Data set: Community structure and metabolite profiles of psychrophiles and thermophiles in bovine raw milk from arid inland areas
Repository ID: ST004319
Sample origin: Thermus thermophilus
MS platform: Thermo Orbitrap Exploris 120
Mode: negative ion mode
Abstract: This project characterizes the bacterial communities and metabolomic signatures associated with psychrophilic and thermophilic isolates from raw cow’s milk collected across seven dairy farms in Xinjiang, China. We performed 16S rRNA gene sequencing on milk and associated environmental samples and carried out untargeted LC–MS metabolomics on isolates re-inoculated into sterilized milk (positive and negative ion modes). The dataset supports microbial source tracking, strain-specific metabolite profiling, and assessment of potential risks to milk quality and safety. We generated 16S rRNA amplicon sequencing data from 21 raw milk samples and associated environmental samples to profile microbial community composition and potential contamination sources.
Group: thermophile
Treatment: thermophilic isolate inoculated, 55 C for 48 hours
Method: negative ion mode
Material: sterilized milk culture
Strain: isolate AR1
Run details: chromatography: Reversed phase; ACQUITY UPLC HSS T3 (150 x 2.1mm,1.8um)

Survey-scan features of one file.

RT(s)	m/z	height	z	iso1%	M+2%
370	349.055	1.0e5	-	-	-
370	430.871	9.2e4	-	-	-
370	615.143	8.3e4	1	54	-
370	472.883	7.3e4	-	-	-
370	523.092	7.3e4	-	-	-
370	318.905	6.6e4	-	-	-
370	351.052	5.3e4	-	-	-
370	432.868	5.0e4	-	-	-
370	731.488	4.8e4	-	-	-
370	478.874	4.5e4	-	-	-
370	232.925	4.4e4	-	-	-
370	572.114	4.2e4	-	-	-
370	516.126	4.2e4	-	-	-
370	395.390	4.1e4	-	-	-
370	743.546	3.6e4	-	-	-
370	744.555	3.0e4	-	-	-
371	614.145	1.1e5	-	-	-
371	347.055	5.6e4	-	-	-
371	903.090	4.5e4	-	-	-
371	621.438	4.2e4	-	-	-
371	208.935	3.5e4	-	-	-
371	692.579	3.1e4	-	-	-
371	134.865	1.1e5	-	-	-
371	848.149	7.7e4	-	-	-
371	370.203	7.4e4	-	-	-
371	731.167	6.3e4	-	-	-
371	931.085	6.1e4	-	-	-
371	800.546	5.9e4	-	-	-
371	588.329	4.6e4	-	-	-
371	522.066	4.5e4	-	-	-
371	605.297	4.4e4	-	-	-
371	717.602	4.1e4	-	-	-
371	611.163	3.3e4	-	-	-
371	762.172	8.5e4	-	-	-
371	590.124	8.4e4	-	-	-
371	509.171	5.6e4	-	-	-
371	544.281	5.1e4	-	-	-
371	665.103	5.1e4	-	-	-
371	605.047	4.4e4	-	-	-
371	393.017	3.8e4	-	-	-
371	669.087	3.4e4	-	-	-
371	838.191	2.7e4	-	-	-
372	517.194	1.7e5	-	-	-
372	745.078	1.3e5	-	-	-
372	311.223	7.0e4	-	-	-
372	554.338	5.4e4	-	-	-
372	735.153	5.1e4	-	-	-
372	817.112	4.9e4	-	-	-
372	767.113	4.8e4	-	-	-
372	846.110	3.5e4	-	-	-
372	429.214	5.7e4	-	-	-
372	708.151	5.3e4	-	-	-
372	608.427	1.3e5	-	-	-
372	693.135	4.3e4	-	-	-
372	527.092	3.8e4	-	-	-
372	153.020	3.8e4	-	-	-
372	807.178	5.9e4	-	-	-
372	264.125	5.6e4	-	-	-
372	661.278	2.9e4	-	-	-
372	792.612	2.9e4	-	-	-
373	591.464	1.3e5	-	-	-
373	621.191	3.9e4	-	-	-
373	232.925	3.6e4	-	-	-
373	479.225	3.2e4	-	-	-
373	845.680	1.3e5	-	-	-
373	250.136	1.2e5	-	-	-
373	756.594	5.7e4	-	-	-
373	323.154	5.4e4	-	-	-
373	475.201	4.7e4	-	-	-
373	752.375	4.2e4	-	-	-
373	669.062	1.1e5	-	-	-
373	811.410	8.2e4	-	-	-
373	912.164	6.1e4	-	-	-
373	769.115	5.2e4	-	-	-
373	287.109	5.2e4	-	-	-
373	392.255	4.9e4	-	-	-
373	278.221	4.3e4	-	-	-
373	182.046	3.4e4	-	-	-
373	995.099	3.1e4	-	-	-
374	285.112	1.3e5	-	-	-
374	743.546	6.1e4	-	-	-
374	303.234	5.7e4	-	-	-
374	730.578	5.3e4	-	-	-
374	377.305	5.3e4	-	-	-
374	419.051	5.2e4	-	-	-
374	651.088	5.2e4	-	-	-
374	523.332	4.2e4	-	-	-
374	244.986	4.2e4	-	-	-
374	675.496	3.8e4	-	-	-
374	857.620	3.6e4	-	-	-
374	348.276	1.2e5	-	-	-
374	587.103	1.1e5	-	-	-
374	738.506	1.0e5	-	-	-
374	856.662	5.6e4	-	-	-
374	592.468	5.3e4	-	-	-
374	256.073	5.2e4	-	-	-
374	321.244	4.6e4	-	-	-
374	156.978	3.8e4	-	-	-
374	772.543	3.8e4	-	-	-
374	122.000	3.3e4	-	-	-
374	563.068	2.9e4	-	-	-
374	721.513	1.7e5	-	-	-
374	391.252	1.5e5	-	-	-
374	826.185	9.6e4	-	-	-
374	393.268	8.1e4	-	-	-
374	849.650	5.9e4	-	-	-
374	679.153	5.0e4	-	-	-
374	137.025	4.9e4	-	-	-
374	182.989	4.5e4	-	-	-
374	463.096	4.4e4	-	-	-
374	187.061	4.4e4	-	-	-
374	516.126	4.0e4	-	-	-
374	813.339	3.1e4	-	-	-
374	547.977	1.7e5	1	23	-
374	450.135	1.2e5	-	-	-
374	467.126	1.1e5	-	-	-
374	812.413	5.5e4	-	-	-
374	529.318	5.5e4	-	-	-
374	905.542	4.1e4	-	-	-
374	875.673	3.6e4	-	-	-
375	439.216	8.9e4	-	-	-
375	527.318	6.6e4	-	-	-
375	739.509	5.2e4	-	-	-
375	717.602	4.4e4	-	-	-
375	192.912	3.5e4	-	-	-
375	503.100	7.9e4	-	-	-
375	346.260	6.4e4	-	-	-
375	795.179	6.1e4	-	-	-
375	794.548	4.1e4	-	-	-
375	140.986	3.9e4	-	-	-
375	202.044	3.7e4	-	-	-
375	473.283	1.3e5	-	-	-
375	722.516	7.9e4	-	-	-
375	309.153	7.6e4	-	-	-
375	930.611	6.6e4	-	-	-
375	729.545	6.3e4	-	-	-
375	142.929	5.2e4	-	-	-
375	161.936	4.3e4	-	-	-
375	183.005	3.5e4	-	-	-
375	665.138	3.1e4	-	-	-
376	788.546	7.7e4	-	-	-
376	949.156	4.8e4	-	-	-
376	437.268	4.8e4	-	-	-
376	395.266	4.5e4	-	-	-
376	940.734	4.2e4	-	-	-
376	855.600	3.4e4	-	-	-
376	641.093	4.6e4	-	-	-
376	140.983	4.4e4	-	-	-
376	355.286	3.7e4	-	-	-
377	890.197	8.0e4	-	-	-
377	573.131	5.2e4	-	-	-
377	602.368	4.9e4	-	-	-
377	283.111	4.7e4	-	-	-
377	761.072	4.4e4	-	-	-
377	294.832	4.3e4	-	-	-
377	859.191	6.8e4	-	-	-
377	588.288	6.3e4	-	-	-
377	128.036	4.3e4	-	-	-
377	820.565	4.0e4	-	-	-
377	124.041	4.0e4	-	-	-
377	125.900	3.9e4	-	-	-
377	692.580	3.1e4	-	-	-
377	653.116	6.8e4	-	-	-
377	812.628	4.5e4	-	-	-
377	426.200	3.7e4	-	-	-
377	667.099	3.4e4	-	-	-
378	601.364	1.4e5	-	-	-
378	447.333	5.3e4	-	-	-
378	285.244	8.3e4	-	-	-
378	585.131	5.9e4	-	-	-
378	842.592	5.4e4	-	-	-
378	630.306	3.9e4	-	-	-
378	922.692	3.8e4	-	-	-
378	521.066	1.1e5	-	-	-
378	645.389	8.0e4	-	-	-
378	403.307	7.5e4	-	-	-
378	318.216	7.0e4	-	-	-
378	762.173	3.7e4	-	-	-
378	675.113	3.6e4	-	-	-
378	403.128	1.4e5	-	-	-
378	471.121	1.3e5	-	-	-
378	299.260	5.7e4	-	-	-
378	811.627	5.5e4	-	-	-
378	533.316	4.5e4	-	-	-
378	174.956	4.4e4	-	-	-
379	539.076	1.2e5	-	-	-
379	699.383	1.1e5	-	-	-
379	728.642	6.9e4	-	-	-
379	816.574	5.6e4	-	-	-
379	283.228	4.7e4	-	-	-
379	553.177	3.0e4	-	-	-
379	848.651	8.1e4	-	-	-
379	923.204	7.9e4	-	-	-
379	855.661	6.4e4	-	-	-
379	239.129	6.0e4	-	-	-
379	577.184	4.3e4	-	-	-
379	271.121	4.2e4	-	-	-
379	821.567	3.7e4	-	-	-
379	715.131	1.4e5	-	-	-
379	649.143	8.3e4	-	-	-
379	657.193	5.6e4	-	-	-
379	424.221	5.5e4	-	-	-
379	442.104	4.7e4	-	-	-
379	832.163	4.6e4	-	-	-
379	637.146	4.6e4	-	-	-
379	527.093	3.8e4	-	-	-
379	173.829	3.7e4	-	-	-
380	825.085	1.6e5	1	53	-
380	830.955	1.5e5	1	59	57
380	138.020	6.7e4	-	-	-
380	954.210	4.0e4	-	-	-
380	812.988	1.0e5	1	47	-
380	930.479	7.6e4	-	-	-
380	534.122	4.5e4	-	-	-
380	515.124	1.2e5	1	45	-
380	588.127	1.2e5	-	-	-
380	145.924	9.0e4	-	-	-
380	655.162	7.7e4	-	-	-
380	159.939	7.7e4	-	-	-
380	717.529	5.0e4	-	-	-
380	740.525	5.0e4	-	-	-
380	202.044	4.2e4	-	-	-
380	209.067	4.0e4	-	-	-
380	905.542	5.4e4	-	-	-
380	187.098	4.7e4	-	-	-
381	481.365	5.4e4	-	-	-
381	616.144	5.3e4	-	-	-
381	896.176	5.1e4	-	-	-
381	793.164	4.6e4	-	-	-
381	455.271	4.1e4	-	-	-
381	813.338	3.9e4	-	-	-
381	589.124	1.5e5	-	-	-
381	729.545	8.0e4	-	-	-
381	373.046	7.6e4	-	-	-
381	472.994	6.5e4	-	-	-
381	517.084	5.7e4	-	-	-
381	935.119	4.9e4	-	-	-
381	640.203	4.4e4	-	-	-
381	470.996	6.7e4	-	-	-
381	632.171	5.7e4	-	-	-
381	537.348	5.0e4	-	-	-
381	812.629	3.8e4	-	-	-
382	100.135	1.7e5	-	-	-
382	155.866	8.4e4	-	-	-
382	846.680	8.3e4	-	-	-
382	857.175	6.5e4	-	-	-
382	323.154	5.6e4	-	-	-
382	987.216	5.5e4	-	-	-
382	294.831	5.1e4	-	-	-
382	781.140	4.7e4	-	-	-
382	930.610	4.5e4	-	-	-
382	399.276	3.9e4	-	-	-
382	861.102	1.4e5	1	37	-
382	328.113	1.3e5	-	-	-
382	779.143	9.8e4	-	-	-
382	713.158	8.8e4	-	-	-
382	375.051	8.2e4	-	-	-
382	423.234	4.9e4	-	-	-
382	445.244	4.5e4	-	-	-
382	232.925	4.3e4	-	-	-
382	889.097	1.5e5	1	52	-
382	700.490	1.2e5	-	-	-
382	313.239	7.3e4	-	-	-
382	807.594	7.2e4	-	-	-
382	714.130	5.6e4	-	-	-
382	960.188	5.5e4	-	-	-
382	489.255	5.3e4	-	-	-
382	182.989	4.8e4	-	-	-
382	815.565	4.4e4	-	-	-
382	741.544	4.1e4	-	-	-
382	439.416	9.6e4	-	-	-
382	803.565	8.6e4	-	-	-
382	100.246	6.9e4	-	-	-
382	823.582	5.6e4	-	-	-
382	244.986	5.4e4	-	-	-
382	529.317	5.3e4	-	-	-
382	285.244	5.0e4	-	-	-
382	592.468	4.3e4	-	-	-
382	122.000	4.2e4	-	-	-
383	156.978	5.7e4	-	-	-
383	842.591	5.6e4	-	-	-
383	892.176	7.3e4	-	-	-
383	849.599	7.0e4	-	-	-
383	665.104	6.3e4	-	-	-
383	563.067	5.6e4	-	-	-
383	693.135	5.5e4	-	-	-
383	303.234	4.8e4	-	-	-
383	411.385	4.8e4	-	-	-
383	849.650	4.7e4	-	-	-
383	643.268	4.1e4	-	-	-
383	491.179	1.4e5	-	-	-
383	116.072	1.0e5	-	-	-
383	747.568	5.3e4	-	-	-
383	708.152	5.2e4	-	-	-
383	423.182	3.9e4	-	-	-
384	701.483	9.6e4	-	-	-
384	650.091	8.1e4	1	57	-
384	329.109	7.3e4	-	-	-
384	471.349	7.2e4	-	-	-
384	140.986	4.5e4	-	-	-
384	455.271	4.0e4	-	-	-
384	925.114	1.1e5	1	63	-
384	843.156	8.7e4	-	-	-
384	733.078	7.1e4	-	-	-
384	563.336	6.4e4	-	-	-
384	956.189	6.2e4	-	-	-
384	827.565	5.0e4	-	-	-
384	209.067	4.4e4	-	-	-
384	379.198	4.3e4	-	-	-
384	537.006	1.3e5	-	-	-
384	726.504	1.2e5	-	-	-
384	501.072	1.2e5	-	-	-
384	777.167	9.8e4	-	-	-
384	327.255	7.6e4	-	-	-
384	214.860	4.4e4	-	-	-
384	107.359	4.0e4	-	-	-
385	535.009	1.5e5	-	-	-
385	225.026	6.4e4	-	-	-
385	954.209	6.0e4	-	-	-
385	812.341	5.5e4	-	-	-
385	124.041	3.7e4	-	-	-
385	710.517	1.6e5	1	25	-
385	648.093	1.4e5	-	-	-
385	153.869	1.2e5	-	-	-
385	587.286	1.1e5	-	-	-
385	935.199	9.3e4	-	-	-
385	445.085	8.8e4	-	-	-
385	957.183	6.4e4	-	-	-
385	527.092	5.9e4	-	-	-
385	671.083	5.5e4	-	-	-
385	395.265	5.2e4	-	-	-
385	572.339	5.0e4	-	-	-
385	278.221	4.9e4	-	-	-
385	513.359	1.5e5	-	-	-
385	615.145	8.1e4	-	-	-
385	241.039	7.2e4	-	-	-
385	171.103	6.7e4	-	-	-
385	423.234	4.2e4	-	-	-
386	224.028	6.1e4	-	-	-
386	934.187	1.7e5	-	-	-
386	675.393	6.8e4	-	-	-
386	101.912	6.8e4	-	-	-
386	589.284	6.7e4	-	-	-
386	907.169	6.4e4	-	-	-
386	393.268	5.6e4	-	-	-
386	696.470	5.2e4	-	-	-
386	841.180	1.0e5	-	-	-
386	371.066	9.1e4	-	-	-
386	639.284	6.9e4	-	-	-
386	517.084	6.5e4	-	-	-
386	563.067	6.4e4	-	-	-
386	616.142	6.0e4	-	-	-
386	939.118	5.5e4	-	-	-
386	767.113	5.4e4	-	-	-
386	675.113	5.1e4	-	-	-
386	989.128	5.0e4	-	-	-
386	244.986	5.0e4	-	-	-
386	718.158	4.9e4	-	-	-
386	768.117	4.7e4	-	-	-
386	257.070	4.4e4	-	-	-
386	161.914	1.1e5	-	-	-
386	814.562	8.6e4	-	-	-
386	797.090	6.4e4	-	-	-
386	554.338	5.4e4	-	-	-
386	716.598	5.0e4	-	-	-
386	905.542	5.0e4	-	-	-
386	359.084	4.9e4	-	-	-
386	793.163	4.3e4	-	-	-
386	136.863	3.8e4	-	-	-
387	614.305	1.1e5	-	-	-
387	349.242	7.3e4	-	-	-
387	601.019	6.8e4	-	-	-
387	528.183	5.8e4	-	-	-
387	697.386	4.8e4	-	-	-
387	711.134	4.6e4	-	-	-
387	767.548	4.3e4	-	-	-
387	410.248	4.1e4	-	-	-
387	938.222	1.2e5	-	-	-
387	649.022	1.0e5	-	-	-
387	829.158	9.0e4	-	-	-
387	649.143	7.6e4	-	-	-
387	701.534	6.5e4	-	-	-
387	395.353	6.1e4	-	-	-
387	477.130	4.8e4	-	-	-
387	412.250	1.5e5	1	40	-
387	599.021	8.5e4	-	-	-
387	905.193	8.3e4	-	-	-
387	856.607	7.8e4	-	-	-
387	828.164	6.4e4	-	-	-
387	743.545	6.3e4	-	-	-
387	138.020	5.8e4	-	-	-
387	411.385	5.6e4	-	-	-
387	740.524	5.4e4	-	-	-
387	998.199	5.1e4	-	-	-
387	842.591	5.0e4	-	-	-
387	537.348	4.8e4	-	-	-
387	395.061	4.1e4	-	-	-
388	744.394	4.9e4	-	-	-
388	544.885	1.1e5	-	-	-
388	533.142	5.6e4	-	-	-
